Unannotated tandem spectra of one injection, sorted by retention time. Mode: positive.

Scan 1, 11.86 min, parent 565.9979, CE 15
158.9647		50
192.9048		22
210.9384		13
226.9534		57
247.2085		27
290.0660		17
312.7396		18
359.1998		21
419.0017		20
449.5111		32
483.8071		13
487.9717		16
495.3193		21
497.8410		13
527.0012		24
536.9770		48
545.6782		31
546.6997		14
565.9919		44
566.0018		100

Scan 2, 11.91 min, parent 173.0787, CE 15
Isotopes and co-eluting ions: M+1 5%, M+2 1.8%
106.0624		59
106.9622		37
110.0726		43
110.9343		100
118.0646		33
118.9646		46
128.0656		54
131.0677		39
132.0805		46
144.1035		48
145.0903		48
157.0855		37
158.0955		33
159.0940		41

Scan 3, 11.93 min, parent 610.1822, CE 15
148.0644		13
200.9526		40
221.0856		21
223.0797		32
239.0894		21
255.2327		13
266.9926		21
266.9989		23
267.1028		13
268.0001		14
268.9957		22
281.0475		30
281.0520		19
303.2238		23
304.3394		14
310.3086		23
311.2602		14
314.9999		22
326.9695		24
338.8340		14
355.0585		31
355.0731		100
356.0645		44
356.0757		31
357.0722		34
388.2414		14
397.0321		19
400.9818		62
402.9998		14
415.0378		14
483.1716		14
491.0531		21
519.0975		16
573.3401		21
573.5090		30
585.8032		16

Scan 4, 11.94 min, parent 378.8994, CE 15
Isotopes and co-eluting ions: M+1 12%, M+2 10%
117.0542		37
175.0378		41
176.0263		49
176.9933		63
210.2044		39
255.0622		37
255.1217		100
279.0943		37
302.0599		76
340.2050		51

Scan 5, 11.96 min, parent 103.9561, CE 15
100.1748		100

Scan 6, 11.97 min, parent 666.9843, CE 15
122.9253		74
123.9417		29
192.9689		31
226.9593		37
242.9267		48
258.1144		45
258.8936		31
260.9805		54
272.9127		38
273.2628		29
281.9665		45
292.7312		31
327.8074		51
327.8987		40
362.9234		48
375.0527		34
408.8188		80
410.7926		34
439.9429		95
461.8677		72
472.2747		45
518.3773		45
543.2865		100
545.4385		45
554.7266		31
559.4229		63
560.7886		52
564.5260		34
568.3834		38
608.7103		49
617.3789		49
617.8624		77
642.0242		45
650.8345		72
655.1648		69
666.9825		62

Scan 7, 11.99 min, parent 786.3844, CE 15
184.0758		17
202.9616		25
226.9514		12
242.9259		53
252.8709		12
283.2640		17
285.9291		15
299.7925		13
339.4115		20
352.9034		13
359.3497		13
362.9249		13
410.4074		17
447.0312		15
453.8448		15
486.9681		12
498.7823		13
546.5712		26
553.1545		28
576.3972		13
584.2756		28
605.4307		50
655.9712		17
676.3226		20
722.7766		14
728.7827		28
735.9165		12
736.4758		15
736.9147		16
737.9297		13
744.4866		20
745.0104		12
748.4792		18
749.9408		47
767.6069		17
786.3875		100

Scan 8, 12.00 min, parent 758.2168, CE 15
106.9491		14
112.8956		18
147.0612		18
147.0656		41
158.9613		14
196.9364		16
207.0285		18
216.9193		20
221.0834		52
223.0817		13
226.9535		13
281.0404		15
281.0539		57
283.0500		18
326.9773		20
328.1798		20
341.0199		100
342.0177		37
355.0682		22
356.0688		23
414.7759		27
415.0346		23
444.4883		20
450.3969		32
507.9169		16
552.0939		18
560.4291		16
574.4905		14
601.5748		14
645.0873		24
676.3536		16
690.3552		22
713.3975		16
727.9987		21
752.3133		14
758.2150		40

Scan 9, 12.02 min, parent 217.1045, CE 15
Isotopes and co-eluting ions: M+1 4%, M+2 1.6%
103.0566		44
109.9813		35
110.9157		42
115.0559		51
117.9615		47
118.0660		100
119.0461		35
124.0989		58
128.0561		27
128.1378		49
129.8835		27
138.1005		51
144.1100		53
146.0709		35
146.0946		45
151.0328		89
155.0679		40
160.0605		31
163.2055		65
170.9428		51
174.1091		27
176.1193		40
177.1132		95
181.2325		31
182.0567		35
183.8060		32
184.0689		62
187.8654		29
192.8895		27
193.1046		29
198.0117		87
201.1360		58
203.8174		35
203.8771		27
213.2430		33
217.1022		36

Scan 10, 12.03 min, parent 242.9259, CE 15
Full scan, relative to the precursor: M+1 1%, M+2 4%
123.0815		69
124.0889		58
133.0846		42
143.0861		100
144.0996		83
146.0829		42
155.0867		61
160.0633		47
161.0973		42
190.0697		83
206.7917		75
214.1581		42
227.1626		39

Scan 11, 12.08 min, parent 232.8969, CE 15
109.0748		26
117.0529		38
120.0796		15
120.0827		40
144.0770		21
147.1059		43
149.0831		24
159.1024		26
163.1250		22
166.9776		26
174.1283		100
175.0813		21
176.1133		31
176.1231		39
182.0739		41
204.0832		39

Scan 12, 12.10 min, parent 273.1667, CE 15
107.0237		21
115.9214		14
119.0878		26
121.8492		16
146.1000		20
146.9986		16
147.0811		13
154.0366		12
154.8079		12
158.0566		13
164.8713		15
173.0921		13
174.7851		14
181.9798		36
190.1365		33
196.0909		19
202.1603		25
206.2058		13
210.1166		20
215.1304		32
216.1314		13
218.1444		14
219.2014		17
219.9914		14
228.8142		15
229.8715		24
230.0588		28
233.2925		16
235.0084		14
242.1712		25
248.7797		19
258.7925		14
261.2100		20
261.9201		17
271.2168		25
273.1644		100

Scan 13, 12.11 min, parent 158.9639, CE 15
115.0528		51
121.0868		62
133.0848		100
152.8576		79

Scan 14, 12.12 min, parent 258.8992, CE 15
120.0813		86
121.0886		89
132.0818		36
134.0596		34
142.0683		61
150.1030		43
159.1118		34
161.1211		66
162.0909		59
163.1095		32
172.1135		77
173.1110		59
175.1092		91
175.1275		95
184.1144		100
186.1290		32
215.1621		50
216.0897		32
219.1559		52
221.0168		80
245.1066		36

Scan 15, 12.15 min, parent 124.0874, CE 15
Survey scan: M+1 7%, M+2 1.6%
113.0156		86
113.8543		42
114.0529		50
116.0985		63
116.9336		39
124.0888		100

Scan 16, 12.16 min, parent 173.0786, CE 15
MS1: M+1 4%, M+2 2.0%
107.0701		42
115.0572		66
117.0566		68
120.0693		53
127.0518		42
128.1070		42
130.0632		50
132.0780		68
134.0967		55
141.0733		39
143.0589		50
146.0951		100
148.0868		50
155.0623		79

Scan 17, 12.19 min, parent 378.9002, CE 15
170.9435		100
220.0028		56
287.1556		78
363.9451		72

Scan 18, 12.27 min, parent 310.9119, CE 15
122.0797		55
168.1696		39
184.0901		89
184.9818		42
215.1099		42
221.8826		42
240.1992		100
264.0985		39
267.1952		53
271.8233		56
275.1239		58

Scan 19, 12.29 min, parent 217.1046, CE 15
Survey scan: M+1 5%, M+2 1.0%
104.9633		25
116.0020		29
119.8383		28
130.8579		48
132.0704		58
133.1496		26
135.1474		25
136.0869		53
136.0913		44
149.0992		26
150.1139		45
151.1462		66
158.8090		94
159.0943		40
161.1289		60
163.0882		29
165.1156		32
165.1566		42
166.1653		32
166.9443		26
176.8808		100
177.0396		25
177.0459		35
186.0150		25
186.2066		22
189.1016		22
192.9605		23
195.0014		28
196.9618		25
201.9846		25
210.8038		22
217.1079		68

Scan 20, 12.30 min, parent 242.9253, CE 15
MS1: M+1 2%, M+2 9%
109.0630		23
109.0752		32
124.0871		100
131.0477		29
148.0749		35
151.0547		29
154.1467		25
160.0884		29
163.0150		28
177.0427		43
177.8025		37
185.0780		45
187.1023		46
203.1309		32
205.9184		29
228.0809		49
229.1214		29
229.1475		25

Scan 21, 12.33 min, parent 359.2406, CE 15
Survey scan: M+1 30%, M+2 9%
158.9620		6
188.1306		6
198.0799		14
230.0787		5
234.1839		5
235.0502		5
273.1459		5
305.3393		10
313.2016		14
315.1437		10
332.1703		5
340.3818		6
342.3144		5
359.2384		100

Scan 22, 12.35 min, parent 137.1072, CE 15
103.8786		100
104.0492		37
109.0734		31
110.0783		27
121.0911		71
132.9142		33
132.9435		61

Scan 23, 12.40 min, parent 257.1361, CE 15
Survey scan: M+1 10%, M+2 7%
115.0530		33
132.0680		100
136.0889		30
141.0697		35
145.0589		49
145.0747		30
147.0945		76
152.0616		24
160.1104		50
163.0172		22
172.0791		28
172.0973		33
173.0664		19
173.1128		27
176.1221		19
184.0889		23
187.0972		28
187.1219		22
195.1001		26
198.1007		28
200.1219		35
218.1548		36
221.1124		40
229.0880		26
230.1484		27
242.1339		40
257.1394		24

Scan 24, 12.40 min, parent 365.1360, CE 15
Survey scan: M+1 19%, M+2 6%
131.0709		59
162.9979		59
173.9939		96
188.9905		67
247.8089		55
284.2458		74
307.7653		67
309.1447		67
314.9265		89
322.3112		85
324.3320		59
340.6651		100
365.1357		70

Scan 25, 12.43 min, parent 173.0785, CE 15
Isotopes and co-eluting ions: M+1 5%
118.0638		25
123.0767		39
130.0368		21
134.0710		83
140.9579		33
145.0853		27
146.0757		21
150.9904		39
157.0663		30
158.0978		100
159.0910		39
160.0727		21
161.1057		26
173.0811		23

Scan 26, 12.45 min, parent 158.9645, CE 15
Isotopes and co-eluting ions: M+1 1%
116.0493		44
117.0566		20
133.0765		100
136.0229		42
142.0665		36
146.0734		28
148.0644		30
157.0857		23

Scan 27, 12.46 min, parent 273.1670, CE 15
102.9129		17
109.0773		9
111.0011		9
113.1307		7
135.0559		12
141.0461		10
146.0978		22
150.0466		7
160.1131		9
214.1441		7
216.0873		9
258.0962		10
258.1348		7
273.1690		100

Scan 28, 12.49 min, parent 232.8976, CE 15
101.0403		50
107.0872		42
117.0590		37
120.0158		46
123.0888		46
130.0651		36
134.0727		30
135.0903		28
135.1068		46
136.0764		38
144.1233		36
144.9252		34
146.0229		30
148.0402		38
148.0604		52
157.1952		30
158.0983		80
159.0681		28
161.0825		40
163.0981		64
163.1221		38
166.0873		28
170.0312		32
173.1090		90
174.1277		100
175.1215		28
175.1330		28
191.1282		60
204.0837		28
215.1263		40
218.1406		48
227.9553		46

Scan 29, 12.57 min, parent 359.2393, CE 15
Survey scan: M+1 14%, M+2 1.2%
123.9151		4
174.8689		4
181.0760		5
198.1228		5
213.0103		6
225.8941		7
233.2290		4
251.0464		5
259.7164		5
270.0651		9
281.1424		6
285.2115		4
292.9230		4
306.2336		8
313.1937		12
315.1463		7
354.0783		6
359.2406		100

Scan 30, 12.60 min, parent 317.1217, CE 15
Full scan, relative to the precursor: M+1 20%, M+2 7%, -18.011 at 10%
121.1014		43
132.9662		54
134.8669		100
145.0649		61
152.1294		41
185.1040		41
198.8509		33
210.1015		35
213.1060		72
214.0937		41
232.9628		46
253.1116		33
273.1067		35
279.0384		43
294.7991		43
317.1189		88

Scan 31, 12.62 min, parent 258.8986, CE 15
102.9565		25
106.1289		40
107.9505		29
108.9089		67
109.0075		56
120.1101		46
122.0485		43
142.1025		29
142.9110		26
154.9317		27
155.1803		35
158.0732		27
160.0993		25
166.2155		44
171.9130		31
173.1071		30
176.1157		54
179.1212		34
189.9758		39
200.1400		25
206.8261		100
207.9731		43
210.9470		41
211.0787		27
213.1141		39
215.1977		26
220.1597		29
224.8938		35
228.1502		27
229.9353		35
236.0510		34
242.1940		32
244.1726		29
250.0774		29
250.7754		27
250.9837		29

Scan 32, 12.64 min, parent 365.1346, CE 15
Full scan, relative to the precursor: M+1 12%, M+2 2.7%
120.0046		43
208.1459		41
225.2275		85
226.1186		33
263.1698		100
294.1863		37
307.2135		57
344.6865		41
365.1309		78

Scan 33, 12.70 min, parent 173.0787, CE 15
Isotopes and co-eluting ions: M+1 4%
115.0569		55
117.0490		48
117.0568		71
118.0661		55
132.0556		55
132.0840		36
133.0772		36
134.1000		62
141.0740		45
143.0744		43
144.0804		100
146.0699		62
159.1067		33
161.0797		48

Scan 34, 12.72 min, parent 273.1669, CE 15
111.0010		10
148.0857		14
157.1817		11
160.1252		9
176.1467		9
196.1144		12
205.1417		9
216.1444		10
233.1074		9
246.1162		12
256.1742		11
260.1180		10
273.1669		100

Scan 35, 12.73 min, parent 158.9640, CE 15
104.0512		78
115.0569		58
116.9896		42
121.0798		58
128.0478		46
136.0192		100
143.0604		42
143.0730		50
147.0914		39
157.0887		42

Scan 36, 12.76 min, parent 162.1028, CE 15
101.0362		85
107.0734		57
107.9868		89
117.0471		38
122.0713		100
124.0215		96
124.0873		96
133.0570		46
139.0528		54
146.0729		98
150.0241		48
162.1020		57

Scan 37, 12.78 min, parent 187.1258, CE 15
131.0723		34
133.0746		52
145.0753		36
145.0862		100
149.0848		48
160.0858		43
172.0791		43
173.0732		55

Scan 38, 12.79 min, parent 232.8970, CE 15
120.0777		39
134.0864		72
134.0975		58
143.0617		56
147.0892		58
156.0562		42
161.0977		39
162.0993		47
173.0843		67
193.1134		42
194.1296		100
215.1046		75

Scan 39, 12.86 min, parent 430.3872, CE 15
107.9665		41
158.9658		28
168.1041		28
258.0913		28
311.2875		23
311.2947		100
362.7059		35
402.9584		41

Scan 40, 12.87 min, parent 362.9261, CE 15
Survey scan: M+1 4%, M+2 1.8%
148.0727		92
162.1272		75
191.1176		58
200.1398		79
228.1750		58
246.1054		100
294.1961		100
325.1764		62
337.2385		71

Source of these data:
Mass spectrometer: Waters SYNAPT G2-S
